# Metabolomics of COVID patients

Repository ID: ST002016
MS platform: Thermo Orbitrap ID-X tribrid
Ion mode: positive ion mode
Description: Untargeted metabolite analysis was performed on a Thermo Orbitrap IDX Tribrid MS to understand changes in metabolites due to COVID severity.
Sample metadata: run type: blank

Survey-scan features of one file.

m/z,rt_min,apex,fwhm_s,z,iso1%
84.9600,0.02,9.5e6,2,-,-
84.9600,0.06,1.0e7,3,-,-
118.9428,0.08,3.5e6,1,-,-
84.9600,0.10,1.1e7,4,-,-
118.9429,0.12,4.0e6,2,-,-
135.9455,0.14,1.2e7,6,-,-
117.9351,0.14,4.1e6,2,-,-
84.9600,0.15,1.0e7,3,-,-
117.9350,0.16,4.2e6,2,-,-
84.9600,0.17,1.1e7,10,-,-
107.9507,0.17,3.7e6,5,-,-
107.9507,0.21,3.7e6,4,-,-
145.9299,0.27,4.5e6,8,-,-
117.9350,0.27,4.5e6,13,-,-
135.9456,0.28,1.3e7,6,-,-
107.9507,0.28,3.9e6,4,-,-
107.9507,0.32,3.8e6,2,-,-
107.9507,0.33,3.8e6,2,-,-
118.9429,0.33,3.8e6,3,-,-
135.9457,0.34,1.2e7,2,-,-
107.9507,0.35,3.8e6,2,-,-
84.9600,0.36,1.1e7,6,-,-
107.9507,0.37,3.9e6,4,-,-
135.9456,0.41,1.3e7,7,-,-
84.9600,0.48,1.0e7,2,-,-
135.9456,0.50,1.3e7,4,-,-
84.9600,0.50,1.0e7,2,-,-
145.9299,0.50,4.2e6,2,-,-
107.9507,0.50,3.6e6,3,-,-
84.9600,0.52,1.0e7,2,-,-
145.9299,0.52,4.4e6,2,-,-
107.9507,0.52,3.7e6,2,-,-
118.9428,0.54,4.4e6,16,-,-
84.9600,0.56,1.0e7,4,-,-
117.9350,0.56,4.2e6,6,-,-
107.9507,0.57,3.7e6,3,-,-
135.9456,0.60,1.3e7,7,-,-
84.9600,0.60,1.0e7,2,-,-
145.9298,0.60,4.5e6,11,-,-
117.9350,0.60,4.4e6,6,-,-
118.9429,0.60,4.2e6,2,-,-
84.9600,0.64,1.0e7,2,-,-
107.9507,0.67,3.8e6,11,-,-
84.9600,0.69,1.1e7,6,-,-
117.9350,0.70,4.0e6,6,-,-
86.9930,0.73,2.3e7,3,1,14
121.9410,0.73,1.8e7,3,1,0
120.9432,0.73,8.9e6,4,1,1
105.0035,0.73,6.4e6,3,1,13
68.9824,0.73,5.2e6,3,1,1
114.9879,0.73,4.6e6,3,1,2
77.9513,0.73,4.1e6,4,-,-
76.9535,0.73,4.0e6,4,-,-
132.9984,0.73,3.8e6,2,1,1
149.9359,0.73,3.8e6,4,1,2
86.9930,0.77,1.4e7,2,1,0
84.9600,0.77,8.9e6,2,-,-
121.9411,0.77,8.6e6,3,-,-
105.0035,0.77,4.1e6,2,1,1
84.9600,0.78,8.6e6,2,-,-
145.9299,0.81,3.9e6,8,-,-
118.9428,0.81,4.0e6,6,-,-
135.9456,0.82,1.1e7,5,-,-
84.9600,0.83,1.0e7,2,-,-
213.9230,0.84,4.8e6,5,1,1
84.9600,0.87,1.1e7,2,-,-
118.9428,0.87,3.7e6,3,-,-
135.9455,0.87,1.1e7,4,-,-
145.9298,0.87,4.2e6,3,-,-
84.9600,0.88,1.0e7,4,-,-
84.9600,0.90,9.9e6,1,-,-
84.9600,0.94,9.9e6,2,-,-
118.9428,0.96,3.6e6,8,-,-
135.9455,0.98,1.2e7,6,-,-
145.9299,0.98,4.4e6,4,-,-
107.9507,0.98,3.7e6,13,-,-
84.9600,0.99,1.1e7,4,-,-
117.9350,0.99,4.2e6,6,-,-
135.9456,1.01,1.1e7,4,-,-
84.9600,1.01,1.0e7,1,-,-
149.9611,1.05,7.2e6,3,-,-
131.9506,1.05,3.8e6,5,-,-
84.9600,1.07,1.1e7,6,-,-
135.9455,1.08,5.8e6,2,-,-
135.9456,1.10,5.9e6,6,-,-
149.9611,1.11,8.2e6,6,-,-
135.9457,1.14,4.6e6,4,-,-
84.9600,1.14,1.1e7,3,-,-
84.9600,1.16,1.1e7,2,-,-
131.9506,1.16,4.2e6,8,-,-
84.9600,1.18,1.1e7,3,-,-
163.9405,1.18,3.7e6,14,-,-
149.9611,1.21,9.1e6,5,-,-
84.9600,1.24,1.1e7,4,-,-
84.9600,1.35,1.1e7,4,-,-
149.9611,1.35,9.8e6,8,-,-
177.9561,1.35,3.6e6,87,-,-
131.9507,1.38,5.5e6,4,-,-
84.9600,1.38,1.1e7,2,-,-
149.9611,1.39,9.9e6,3,-,-
